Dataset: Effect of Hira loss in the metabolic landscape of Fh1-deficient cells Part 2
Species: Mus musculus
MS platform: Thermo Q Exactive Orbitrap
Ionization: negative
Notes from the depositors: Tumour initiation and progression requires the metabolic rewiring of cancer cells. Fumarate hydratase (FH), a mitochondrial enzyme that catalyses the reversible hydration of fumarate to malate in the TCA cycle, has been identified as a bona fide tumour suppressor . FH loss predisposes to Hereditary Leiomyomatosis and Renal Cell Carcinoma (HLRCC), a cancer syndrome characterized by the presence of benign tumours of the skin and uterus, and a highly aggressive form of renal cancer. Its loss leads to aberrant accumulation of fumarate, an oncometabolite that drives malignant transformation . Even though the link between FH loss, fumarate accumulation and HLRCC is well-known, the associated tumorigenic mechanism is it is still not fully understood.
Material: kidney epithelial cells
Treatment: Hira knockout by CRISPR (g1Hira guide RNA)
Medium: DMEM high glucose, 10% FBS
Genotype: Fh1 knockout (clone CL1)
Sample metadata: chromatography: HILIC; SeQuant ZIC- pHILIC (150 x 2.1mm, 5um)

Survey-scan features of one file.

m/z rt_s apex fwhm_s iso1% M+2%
323.080 435 1.6e5 22 - -
515.104 435 1.5e5 25 - -
152.884 435 9.3e4 15 - -
242.052 436 1.1e5 36 - -
315.094 436 1.1e5 19 - -
256.060 437 7.1e5 29 10 39
73.030 437 5.6e5 26 - -
154.928 437 9.3e4 19 - -
132.868 438 4.4e5 68 - -
457.146 438 2.1e5 36 - -
83.025 438 1.2e5 5 - -
109.041 438 1.1e5 14 - -
277.033 438 1.0e5 14 - -
101.024 441 5.3e5 11 - -
214.945 441 1.8e5 6 - -
307.120 441 9.8e4 14 - -
308.116 442 3.3e5 17 - -
135.971 442 1.3e5 5 - -
215.093 442 1.0e5 14 - -
366.109 443 1.1e6 19 - -
440.165 443 8.9e5 44 - -
119.035 443 3.8e5 31 - -
215.066 443 3.6e5 20 - -
442.162 443 3.6e5 42 - -
214.999 443 2.8e5 19 - -
215.050 443 2.4e5 20 - -
310.130 443 1.6e5 27 - -
215.013 443 1.6e5 14 - -
168.836 443 9.3e4 31 - -
87.045 445 1.1e6 11 - -
161.046 445 7.6e5 29 - -
94.925 445 6.7e5 20 - -
143.035 445 4.2e5 29 - -
451.110 445 2.9e5 30 - -
120.067 445 1.9e5 19 - -
149.046 445 1.7e5 19 - -
187.109 445 1.5e5 26 - -
241.094 445 1.2e5 26 - -
196.029 445 1.1e5 20 - -
152.872 445 1.1e5 51 - -
478.138 445 1.0e5 6 - -
217.036 446 1.2e6 25 - -
245.043 446 7.2e5 24 - -
360.131 446 3.3e5 16 - -
247.040 446 2.6e5 24 - -
308.058 446 2.6e5 27 - -
660.202 446 1.1e5 14 - -
214.995 446 1.0e5 12 - -
215.041 447 7.1e5 24 - -
113.025 447 6.6e5 16 - -
441.169 447 3.1e5 44 - -
217.019 447 3.0e5 27 - -
215.053 447 1.7e5 12 - -
136.863 447 1.2e5 39 - -
244.119 447 1.0e5 39 - -
100.040 447 9.8e4 10 - -
215.059 447 9.4e4 14 - -
354.032 447 9.4e4 12 - -
71.014 448 3.3e5 22 - -
217.047 448 2.5e5 12 - -
361.008 448 1.9e5 34 - -
261.055 448 1.3e5 29 - -
293.011 450 1.9e5 19 - -
133.087 450 1.1e5 11 - -
195.051 450 1.0e5 11 - -
214.020 450 9.7e4 27 - -
449.114 451 7.9e5 30 19 -
94.981 451 7.4e5 11 - -
391.155 451 7.3e5 21 17 -
295.984 451 1.8e5 29 - -
170.833 451 1.6e5 54 - -
318.010 451 1.4e5 15 - -
383.123 452 1.1e6 21 22 -
180.060 452 3.4e5 10 - -
205.083 452 3.4e5 34 - -
178.054 452 2.3e5 40 - -
214.948 452 2.0e5 19 - -
443.165 452 1.2e5 7 - -
265.148 452 1.1e5 22 - -
509.069 452 1.1e5 22 - -
92.928 453 1.1e6 20 - -
247.061 453 7.2e5 40 - -
240.022 453 5.4e5 24 - -
232.094 453 2.4e5 35 - -
215.003 453 2.2e5 21 - -
507.072 453 1.6e5 35 - -
211.040 453 1.5e5 24 - -
316.140 453 1.3e5 22 - -
245.114 453 1.1e5 17 - -
170.997 455 1.2e6 49 - -
246.110 455 6.2e5 35 - -
162.041 455 5.0e5 26 - -
319.007 455 4.1e5 22 - -
201.088 455 2.8e5 30 - -
377.149 455 2.6e5 16 29 -
329.153 455 2.3e5 32 - -
215.056 455 2.1e5 16 - -
282.034 455 2.1e5 24 - -
321.004 455 1.5e5 17 - -
205.053 455 1.2e5 19 - -
217.015 455 1.2e5 14 - -
217.118 455 1.0e5 15 - -
196.075 456 8.8e5 20 10 32
361.141 456 5.0e5 17 - -
156.043 456 4.0e5 36 - -
441.081 456 2.7e5 24 - -
139.007 456 2.4e5 35 - -
249.058 456 2.3e5 40 - -
242.115 456 2.0e5 29 - -
71.014 456 1.7e5 9 - -
399.131 456 1.6e5 21 - -
180.073 456 1.6e5 11 - -
427.131 456 1.4e5 22 - -
297.981 456 1.3e5 31 - -
259.130 456 1.3e5 15 - -
215.116 456 1.0e5 19 - -
306.077 457 6.1e5 35 13 -
175.072 457 2.0e5 35 - -
202.084 457 1.4e5 26 - -
399.097 457 1.2e5 15 - -
94.925 458 1.1e6 14 - -
283.030 458 7.8e5 31 - -
273.101 458 5.4e5 32 16 38
168.078 458 2.8e5 26 - -
252.066 458 2.1e5 24 - -
368.117 458 1.5e5 11 - -
279.099 458 1.5e5 26 - -
254.000 458 1.4e5 19 - -
188.093 460 7.1e5 27 12 -
146.082 460 5.2e5 21 - -
145.062 460 3.5e5 22 - -
226.109 460 2.6e5 29 - -
239.029 460 1.7e5 22 - -
250.050 460 1.5e5 26 - -
181.063 460 1.0e5 22 - -
119.050 460 1.0e5 21 - -
243.087 460 9.7e4 20 - -
242.104 461 1.4e5 16 - -
241.145 461 1.2e5 24 - -
172.958 461 9.1e4 28 - -
208.935 462 7.9e5 25 - -
417.180 462 4.7e5 26 25 35
210.932 462 3.4e5 24 - -
347.138 462 1.9e5 25 - -
328.169 462 1.8e5 20 - -
196.065 463 1.1e6 45 8 5
163.040 463 2.0e5 24 - -
181.029 463 1.4e5 26 - -
209.934 463 9.1e4 21 - -
205.075 465 4.4e5 28 6 35
174.947 465 2.4e5 25 - -
286.912 465 1.0e5 25 - -
96.960 465 9.9e4 9 - -
332.059 465 9.2e4 17 - -
252.942 466 9.6e4 15 - -
180.076 467 1.0e5 9 - -
361.154 467 9.4e4 15 - -
132.946 468 5.9e5 28 - -
134.943 468 2.2e5 25 - -
312.909 468 1.0e5 16 - -
291.067 468 9.7e4 18 - -
289.070 471 2.6e5 20 - -
97.004 471 2.6e5 15 - -
216.056 471 2.1e5 13 - -
78.959 472 1.5e5 30 - -
198.954 472 1.1e5 21 - -
114.031 473 5.8e5 15 - -
96.922 473 2.4e5 40 - -
139.985 473 2.1e5 18 - -
158.034 473 1.3e5 14 - -
193.013 475 1.1e6 15 6 36
165.034 478 1.2e6 19 6 5
128.892 478 1.7e5 38 - -
288.877 481 1.0e5 32 - -
116.035 482 2.7e5 34 - -
346.891 482 1.1e5 35 - -
105.019 483 2.8e5 25 - -
286.880 483 1.4e5 33 - -
106.041 483 1.4e5 9 - -
83.025 483 9.8e4 6 - -
70.946 485 1.7e5 19 - -
217.037 485 1.6e5 6 - -
98.974 486 1.5e5 15 - -
218.103 487 1.4e5 23 - -
99.970 487 1.1e5 48 - -
105.019 488 3.3e5 5 - -
127.015 490 3.4e5 97 - -
126.031 491 2.6e5 481 - -
250.976 492 1.2e5 18 - -
93.035 495 7.6e5 10 - -
376.119 495 6.4e5 15 14 6
140.976 495 4.3e5 20 - -
195.976 495 3.8e5 20 - -
142.973 495 3.7e5 20 - -
72.943 495 3.1e5 23 - -
193.979 495 2.9e5 13 - -
70.946 495 2.7e5 14 - -
87.973 495 2.1e5 14 - -
248.979 495 2.1e5 15 - -
197.973 495 1.9e5 20 - -
